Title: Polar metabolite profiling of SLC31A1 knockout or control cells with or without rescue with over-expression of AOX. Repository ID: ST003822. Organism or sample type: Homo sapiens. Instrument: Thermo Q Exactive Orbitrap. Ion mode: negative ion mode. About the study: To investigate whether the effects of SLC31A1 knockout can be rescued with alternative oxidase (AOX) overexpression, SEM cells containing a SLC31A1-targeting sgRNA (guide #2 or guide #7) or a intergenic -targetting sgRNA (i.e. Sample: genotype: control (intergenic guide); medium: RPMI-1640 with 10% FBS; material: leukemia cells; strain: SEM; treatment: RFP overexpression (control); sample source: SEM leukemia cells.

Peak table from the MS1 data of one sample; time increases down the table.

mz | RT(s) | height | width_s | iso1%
291.036 | 723 | 3.3e5 | 54 | -
154.048 | 723 | 2.2e5 | 18 | -
153.945 | 723 | 2.0e5 | 5 | -
449.094 | 723 | 2.0e5 | 12 | -
153.031 | 723 | 1.6e5 | 343 | -
357.047 | 723 | 1.6e5 | 14 | 27
604.071 | 723 | 1.3e5 | 11 | 15
458.903 | 723 | 1.3e5 | 7 | -
118.030 | 723 | 1.0e5 | 11 | -
165.044 | 723 | 7.7e4 | 9 | -
297.083 | 723 | 7.2e4 | 12 | -
198.060 | 725 | 2.8e5 | 12 | -
115.040 | 725 | 1.4e5 | 284 | -
425.074 | 725 | 9.8e4 | 26 | -
187.025 | 725 | 9.7e4 | 6 | -
231.051 | 725 | 7.4e4 | 14 | -
306.986 | 726 | 1.3e6 | 3 | 19
154.015 | 726 | 7.7e5 | 63 | -
379.033 | 726 | 7.3e5 | 3 | -
425.039 | 726 | 7.2e5 | 3 | -
364.992 | 726 | 4.1e5 | 3 | 27
146.046 | 726 | 3.4e5 | 6 | -
265.020 | 726 | 3.1e5 | 3 | -
197.914 | 726 | 2.9e5 | 5 | -
259.985 | 726 | 2.8e5 | 5 | -
177.029 | 726 | 2.3e5 | 14 | -
481.978 | 726 | 2.3e5 | 17 | -
407.028 | 726 | 2.0e5 | 5 | -
78.959 | 726 | 1.3e5 | 14 | -
134.047 | 726 | 1.3e5 | 15 | -
393.049 | 726 | 1.3e5 | 3 | -
350.977 | 726 | 1.2e5 | 5 | -
235.027 | 726 | 1.0e5 | 6 | -
353.054 | 726 | 1.0e5 | 3 | -
168.013 | 726 | 9.3e4 | 17 | -
161.046 | 726 | 9.0e4 | 6 | -
483.040 | 726 | 9.0e4 | 5 | -
123.056 | 726 | 8.4e4 | 12 | -
276.987 | 726 | 8.2e4 | 3 | -
237.092 | 726 | 7.9e4 | 3 | -
291.053 | 726 | 7.5e4 | 23 | -
87.009 | 728 | 8.7e5 | 17 | -
197.997 | 728 | 5.0e5 | 14 | -
237.026 | 728 | 2.3e5 | 15 | -
263.041 | 728 | 1.8e5 | 26 | -
201.041 | 728 | 1.2e5 | 12 | -
301.021 | 728 | 1.2e5 | 16 | -
251.470 | 728 | 1.0e5 | 14 | -
484.026 | 728 | 7.4e4 | 12 | -
485.023 | 729 | 1.5e5 | 10 | 23
75.009 | 729 | 5.9e5 | 6 | -
126.020 | 729 | 1.3e5 | 346 | -
149.046 | 729 | 7.7e4 | 72 | -
483.080 | 729 | 7.5e4 | 74 | -
436.082 | 729 | 7.1e4 | 21 | -
259.046 | 731 | 5.8e5 | 31 | -
189.021 | 731 | 2.4e5 | 23 | -
247.046 | 731 | 1.3e5 | 25 | -
185.987 | 731 | 1.2e5 | 66 | -
219.051 | 731 | 1.1e5 | 25 | -
197.911 | 731 | 9.8e4 | 6 | -
193.036 | 731 | 8.7e4 | 29 | -
257.982 | 732 | 4.9e5 | 3 | -
396.962 | 732 | 4.8e5 | 3 | -
379.033 | 732 | 2.6e5 | 3 | -
425.039 | 732 | 2.1e5 | 5 | -
287.041 | 732 | 1.6e5 | 31 | -
461.058 | 732 | 7.9e5 | 17 | 20
200.998 | 732 | 1.8e5 | 344 | -
171.988 | 732 | 9.7e4 | 49 | -
558.103 | 732 | 7.5e4 | 14 | -
288.036 | 733 | 8.5e4 | 13 | -
304.079 | 734 | 1.2e5 | 11 | -
249.062 | 734 | 8.0e4 | 13 | -
260.050 | 734 | 7.8e4 | 14 | -
362.042 | 735 | 1.6e6 | 17 | -
339.058 | 735 | 8.4e5 | 17 | 13
421.044 | 735 | 5.3e5 | 10 | 13
307.031 | 735 | 5.1e5 | 10 | -
257.031 | 735 | 4.4e5 | 14 | 8
559.098 | 735 | 2.9e5 | 14 | 17
267.072 | 735 | 2.7e5 | 13 | 19
337.059 | 735 | 2.2e5 | 17 | -
229.977 | 735 | 2.1e5 | 37 | -
248.974 | 735 | 2.1e5 | 5 | -
420.048 | 735 | 1.4e5 | 9 | -
251.041 | 735 | 9.6e4 | 12 | -
127.999 | 735 | 9.4e4 | 108 | -
367.071 | 735 | 8.4e4 | 22 | -
541.085 | 735 | 8.3e4 | 17 | 13
385.063 | 735 | 8.2e4 | 28 | -
130.999 | 735 | 8.0e4 | 22 | -
128.036 | 737 | 1.2e6 | 157 | -
127.004 | 737 | 9.2e5 | 6 | -
99.009 | 737 | 8.7e5 | 302 | -
117.019 | 737 | 7.0e5 | 262 | -
212.003 | 737 | 5.9e5 | 139 | -
154.004 | 737 | 2.1e5 | 20 | -
431.048 | 737 | 1.8e5 | 20 | -
153.946 | 737 | 9.2e4 | 17 | -
389.074 | 737 | 8.1e4 | 25 | -
148.033 | 737 | 7.7e4 | 116 | -
120.999 | 737 | 7.7e4 | 31 | -
75.009 | 738 | 5.6e5 | 233 | -
449.058 | 738 | 1.9e5 | 69 | -
121.041 | 738 | 8.7e4 | 329 | -
152.036 | 738 | 7.7e4 | 205 | -
465.090 | 738 | 7.2e4 | 25 | 18
378.050 | 740 | 3.5e5 | 28 | 25
599.112 | 740 | 1.1e5 | 35 | -
377.053 | 740 | 9.6e4 | 24 | -
308.035 | 740 | 7.2e4 | 10 | -
349.042 | 741 | 2.4e5 | 25 | -
379.033 | 743 | 1.0e5 | 6 | -
383.048 | 743 | 2.7e5 | 15 | -
141.020 | 743 | 2.1e5 | 37 | -
249.026 | 743 | 1.8e5 | 15 | -
185.112 | 743 | 1.1e5 | 335 | -
306.986 | 744 | 1.1e6 | 5 | 14
364.992 | 744 | 3.2e5 | 5 | 18
423.023 | 744 | 1.7e5 | 5 | -
425.039 | 744 | 9.2e4 | 5 | -
257.982 | 744 | 1.2e6 | 3 | 15
198.005 | 744 | 1.1e6 | 77 | 11
197.978 | 744 | 1.5e5 | 14 | -
229.987 | 744 | 1.4e5 | 6 | -
317.052 | 744 | 1.0e5 | 29 | -
265.020 | 744 | 9.8e4 | 4 | -
187.098 | 744 | 8.6e4 | 179 | -
171.030 | 744 | 7.8e4 | 54 | -
452.077 | 744 | 7.6e4 | 51 | -
371.027 | 746 | 2.5e5 | 17 | -
341.016 | 746 | 1.5e5 | 15 | -
463.074 | 746 | 1.0e5 | 17 | -
487.095 | 746 | 9.0e4 | 20 | -
509.080 | 746 | 8.9e4 | 17 | -
154.948 | 746 | 8.7e4 | 12 | -
185.082 | 746 | 8.0e4 | 328 | -
481.084 | 746 | 7.7e4 | 11 | -
242.176 | 746 | 7.1e4 | 39 | -
403.053 | 747 | 1.5e5 | 29 | 13
312.037 | 748 | 1.1e5 | 13 | -
97.030 | 748 | 7.6e4 | 40 | -
216.015 | 749 | 9.3e5 | 25 | -
172.026 | 749 | 3.4e5 | 26 | -
426.058 | 751 | 4.1e5 | 28 | -
189.041 | 751 | 1.2e5 | 37 | -
565.108 | 751 | 1.1e5 | 73 | -
427.055 | 752 | 1.5e6 | 30 | 14
395.969 | 752 | 1.0e6 | 3 | -
257.982 | 752 | 7.9e5 | 3 | -
261.025 | 752 | 4.8e5 | 31 | -
259.986 | 752 | 1.2e5 | 5 | -
217.018 | 752 | 8.5e4 | 18 | -
117.986 | 754 | 1.5e5 | 22 | -
339.047 | 754 | 1.3e5 | 15 | -
467.049 | 754 | 7.9e4 | 17 | -
387.058 | 755 | 2.4e5 | 20 | -
391.053 | 755 | 1.4e5 | 46 | -
361.042 | 756 | 4.8e5 | 17 | -
309.047 | 756 | 1.7e5 | 26 | -
353.037 | 757 | 3.3e5 | 13 | 13
381.032 | 757 | 1.7e5 | 15 | -
567.123 | 757 | 1.0e5 | 17 | 24
153.990 | 757 | 1.0e5 | 11 | -
289.020 | 758 | 2.6e5 | 17 | -
467.069 | 758 | 7.7e4 | 28 | -
451.074 | 760 | 3.3e5 | 54 | -
185.009 | 760 | 1.6e5 | 25 | -
391.033 | 760 | 1.5e5 | 52 | -
515.090 | 761 | 3.2e5 | 34 | 24
231.051 | 761 | 1.3e5 | 19 | -
579.029 | 761 | 1.3e5 | 12 | 23
477.069 | 761 | 1.2e5 | 17 | -
410.047 | 761 | 1.1e5 | 27 | -
505.063 | 761 | 9.1e4 | 10 | -
409.044 | 763 | 7.5e5 | 29 | -
87.009 | 763 | 5.4e5 | 257 | -
257.982 | 763 | 3.2e5 | 5 | 11
408.047 | 763 | 1.8e5 | 27 | -
187.966 | 763 | 1.7e5 | 12 | -
285.026 | 763 | 1.6e5 | 20 | -
369.009 | 763 | 1.3e5 | 14 | -
153.020 | 763 | 8.5e4 | 109 | -
143.976 | 764 | 8.8e4 | 14 | -
199.025 | 764 | 7.5e4 | 39 | -
153.990 | 766 | 9.6e4 | 15 | -
231.015 | 768 | 7.1e5 | 15 | 9
159.030 | 768 | 6.7e5 | 15 | 7
245.031 | 768 | 3.9e5 | 18 | -
493.064 | 768 | 1.2e5 | 34 | -
169.015 | 769 | 6.8e5 | 20 | 8
187.025 | 769 | 2.9e5 | 18 | -
162.894 | 769 | 1.2e5 | 48 | -
154.003 | 769 | 1.0e5 | 18 | -
143.072 | 769 | 9.7e4 | 62 | -
535.096 | 769 | 7.9e4 | 29 | -
160.893 | 769 | 7.1e4 | 31 | -
397.044 | 770 | 2.1e5 | 28 | -
303.036 | 772 | 3.4e5 | 29 | -
405.069 | 772 | 1.6e5 | 75 | -
537.111 | 772 | 9.3e4 | 57 | -
379.033 | 773 | 2.5e5 | 17 | -
219.015 | 774 | 2.5e5 | 29 | -
73.030 | 774 | 1.9e5 | 25 | -
157.014 | 775 | 2.7e5 | 23 | -
210.986 | 775 | 1.4e5 | 15 | -
139.004 | 775 | 1.2e5 | 40 | -
297.047 | 775 | 1.2e5 | 22 | -
477.090 | 775 | 1.1e5 | 18 | -
215.998 | 775 | 9.6e4 | 17 | -
87.045 | 775 | 8.6e4 | 341 | -
115.077 | 777 | 1.5e5 | 344 | -
129.092 | 777 | 9.6e4 | 335 | -
124.988 | 777 | 8.9e4 | 19 | -
118.030 | 777 | 8.6e4 | 212 | -
153.991 | 777 | 8.4e4 | 9 | -
581.101 | 778 | 9.1e4 | 39 | -
379.016 | 778 | 1.0e5 | 11 | -
591.086 | 778 | 7.8e4 | 27 | 28
424.055 | 780 | 1.3e5 | 31 | 28
317.016 | 781 | 9.5e4 | 23 | -
146.018 | 783 | 1.3e5 | 123 | -
154.003 | 783 | 9.9e4 | 35 | -
153.991 | 783 | 9.4e4 | 8 | -
235.010 | 783 | 7.1e4 | 14 | -
293.052 | 785 | 1.2e5 | 23 | -
370.956 | 785 | 1.0e5 | 20 | -
307.031 | 786 | 5.1e5 | 15 | 15
659.094 | 786 | 1.6e5 | 13 | -
365.037 | 786 | 1.5e5 | 17 | -
140.983 | 786 | 1.5e5 | 14 | -
72.993 | 786 | 1.1e5 | 29 | -
148.986 | 786 | 7.2e4 | 22 | -
292.978 | 788 | 1.3e5 | 18 | -
367.053 | 789 | 2.6e5 | 35 | 16
343.032 | 792 | 1.2e5 | 20 | -
319.032 | 797 | 6.0e5 | 21 | -
419.048 | 797 | 5.6e5 | 21 | 17
373.042 | 797 | 2.8e5 | 19 | 17
387.058 | 797 | 2.3e5 | 17 | 20
487.073 | 797 | 1.1e5 | 17 | 24
265.020 | 797 | 1.0e5 | 17 | -
257.031 | 798 | 2.3e5 | 26 | -
240.052 | 801 | 5.3e5 | 11 | 10
289.021 | 801 | 4.1e5 | 15 | 10
663.117 | 801 | 8.8e4 | 10 | 34
342.045 | 801 | 4.5e5 | 15 | 16
110.025 | 801 | 3.5e5 | 278 | -
216.052 | 801 | 2.4e5 | 12 | -
159.528 | 801 | 2.2e5 | 12 | -
172.062 | 801 | 9.1e4 | 12 | -
635.094 | 801 | 8.5e4 | 13 | -
437.058 | 803 | 2.0e5 | 21 | 17
533.079 | 803 | 1.2e5 | 27 | -
355.053 | 803 | 1.1e5 | 14 | -
197.010 | 805 | 3.7e5 | 28 | -
364.028 | 805 | 8.7e4 | 14 | -
275.041 | 806 | 1.7e6 | 17 | 10
479.069 | 806 | 2.4e5 | 84 | -
286.021 | 806 | 8.7e4 | 14 | -
227.020 | 806 | 3.2e5 | 31 | -
433.063 | 806 | 2.1e5 | 62 | -
154.004 | 809 | 8.1e4 | 99 | -
435.079 | 810 | 2.5e5 | 71 | -
331.032 | 811 | 3.8e5 | 79 | 16
563.091 | 811 | 7.2e4 | 45 | 30
273.026 | 814 | 2.3e5 | 19 | 10
153.990 | 814 | 8.0e4 | 8 | -
259.010 | 818 | 2.2e5 | 16 | 13
393.032 | 820 | 1.3e5 | 19 | 21
114.020 | 822 | 1.0e5 | 332 | -
369.009 | 822 | 7.2e4 | 14 | -
285.026 | 823 | 2.5e5 | 19 | 13
153.991 | 823 | 7.2e4 | 19 | -
370.042 | 824 | 9.0e4 | 19 | -
395.048 | 825 | 1.0e5 | 20 | 19
463.074 | 825 | 8.0e4 | 43 | 35
153.992 | 825 | 7.7e4 | 6 | -
336.058 | 828 | 8.4e4 | 13 | -
271.010 | 829 | 2.2e5 | 17 | 11
359.063 | 829 | 1.2e5 | 28 | -
442.933 | 829 | 8.7e4 | 14 | -
312.008 | 829 | 7.8e4 | 82 | -
413.059 | 829 | 7.5e4 | 18 | -
377.037 | 830 | 9.1e4 | 17 | -
415.053 | 831 | 7.8e4 | 28 | -
541.068 | 835 | 1.6e5 | 17 | -
169.015 | 837 | 2.2e5 | 17 | -
444.025 | 837 | 8.4e4 | 14 | 17
275.041 | 838 | 1.0e6 | 14 | 12
157.087 | 840 | 1.1e5 | 340 | -
465.053 | 840 | 7.5e4 | 25 | -
131.083 | 843 | 7.0e5 | 23 | -
214.000 | 843 | 3.4e5 | 91 | 11
195.087 | 843 | 2.5e5 | 31 | -
254.982 | 845 | 1.8e5 | 14 | -
235.079 | 846 | 7.4e4 | 27 | -
138.094 | 846 | 1.4e5 | 23 | -
205.095 | 846 | 8.5e4 | 23 | -
369.199 | 847 | 7.4e4 | 16 | 12
183.113 | 848 | 7.8e5 | 23 | -
174.108 | 848 | 1.7e5 | 28 | -
194.906 | 849 | 2.6e5 | 104 | -
445.063 | 849 | 1.5e5 | 24 | -
170.010 | 849 | 1.1e5 | 128 | -
257.982 | 851 | 2.1e5 | 6 | -
178.060 | 854 | 1.3e5 | 26 | -
116.929 | 855 | 3.2e5 | 66 | -
198.955 | 855 | 1.2e5 | 252 | -
91.022 | 859 | 5.1e5 | 414 | -
118.999 | 860 | 1.7e5 | 17 | -
417.069 | 865 | 1.7e5 | 85 | -
507.064 | 866 | 1.4e5 | 34 | -
373.042 | 871 | 1.4e5 | 12 | 11
254.982 | 874 | 1.3e5 | 14 | -
88.988 | 877 | 6.3e5 | 6 | -
213.982 | 877 | 6.0e5 | 6 | -
228.932 | 877 | 1.6e5 | 3 | -
101.061 | 877 | 8.4e4 | 328 | -
257.981 | 877 | 8.4e4 | 3 | -
80.012 | 877 | 7.7e4 | 6 | -
366.971 | 879 | 9.7e4 | 23 | -
322.981 | 880 | 1.0e5 | 26 | -
167.976 | 880 | 7.9e4 | 20 | -
168.984 | 882 | 1.1e5 | 23 | -
378.989 | 882 | 1.0e5 | 17 | 20
432.943 | 882 | 7.2e4 | 17 | 25
413.960 | 885 | 9.3e4 | 20 | -
238.892 | 888 | 7.6e4 | 19 | -
275.041 | 889 | 1.8e5 | 14 | 16
444.948 | 891 | 1.2e5 | 20 | 25
127.004 | 891 | 6.5e5 | 9 | -
128.036 | 893 | 9.3e5 | 28 | -
96.970 | 893 | 5.1e5 | 9 | -
289.057 | 897 | 8.2e4 | 12 | -
96.970 | 897 | 5.0e5 | 28 | -
503.049 | 902 | 1.5e5 | 14 | 24
166.055 | 903 | 1.1e5 | 334 | -
228.999 | 905 | 1.5e5 | 12 | -
141.002 | 905 | 1.4e5 | 19 | -
127.004 | 910 | 5.7e5 | 9 | -
479.069 | 911 | 1.3e5 | 40 | 28
359.027 | 916 | 8.2e4 | 14 | -
128.036 | 919 | 9.1e5 | 12 | -
231.975 | 928 | 8.0e4 | 16 | -
127.004 | 930 | 5.8e5 | 11 | -
363.978 | 930 | 1.4e5 | 16 | -
257.982 | 939 | 8.1e4 | 5 | -
128.036 | 941 | 9.2e5 | 9 | -
406.903 | 944 | 1.4e5 | 149 | -
298.914 | 945 | 8.3e4 | 174 | -
258.921 | 947 | 1.9e5 | 209 | -
135.945 | 947 | 9.1e4 | 280 | -
128.035 | 948 | 8.3e5 | 6 | -
127.004 | 948 | 6.1e5 | 5 | -
381.989 | 948 | 1.0e5 | 15 | 12
96.970 | 952 | 4.1e5 | 9 | -
128.036 | 955 | 9.3e5 | 22 | -
91.022 | 959 | 4.7e5 | 12 | -
96.970 | 959 | 4.3e5 | 8 | -
533.060 | 959 | 1.1e5 | 20 | 18
88.004 | 967 | 2.9e5 | 57 | -
172.958 | 969 | 6.7e5 | 200 | -
154.948 | 969 | 2.7e5 | 198 | -
127.004 | 972 | 5.1e5 | 8 | -
91.022 | 972 | 4.6e5 | 5 | -
75.009 | 973 | 3.7e5 | 28 | -
96.978 | 975 | 1.1e5 | 64 | -
128.036 | 976 | 8.4e5 | 8 | -
357.011 | 979 | 8.2e4 | 17 | -
328.926 | 981 | 2.2e5 | 164 | -
96.970 | 986 | 4.0e5 | 14 | -
91.022 | 989 | 4.7e5 | 16 | 3
127.004 | 990 | 5.1e5 | 16 | -
232.925 | 992 | 1.1e5 | 113 | -
128.036 | 992 | 8.8e5 | 11 | -
250.948 | 998 | 1.7e5 | 147 | -
173.958 | 998 | 7.5e4 | 155 | -
96.970 | 1000 | 3.9e5 | 37 | -
127.004 | 1003 | 5.2e5 | 8 | -
91.022 | 1004 | 4.8e5 | 9 | 3
89.025 | 1006 | 5.3e5 | 14 | -
80.965 | 1006 | 5.3e5 | 16 | -
117.019 | 1006 | 4.4e5 | 20 | -
128.035 | 1009 | 8.4e5 | 9 | -
127.004 | 1009 | 4.8e5 | 11 | -
91.022 | 1015 | 4.7e5 | 22 | -
88.004 | 1024 | 2.7e5 | 49 | -
172.971 | 1028 | 1.3e5 | 129 | -
128.035 | 1031 | 8.8e5 | 20 | -
127.004 | 1031 | 4.7e5 | 11 | -
314.887 | 1032 | 9.7e4 | 127 | 19
154.960 | 1035 | 9.6e4 | 146 | -
365.994 | 1037 | 1.1e5 | 22 | -
246.930 | 1037 | 8.0e4 | 48 | -
99.009 | 1038 | 4.6e5 | 9 | -
96.970 | 1038 | 3.2e5 | 6 | -
180.958 | 1038 | 9.0e4 | 118 | -
204.914 | 1040 | 1.2e5 | 43 | -
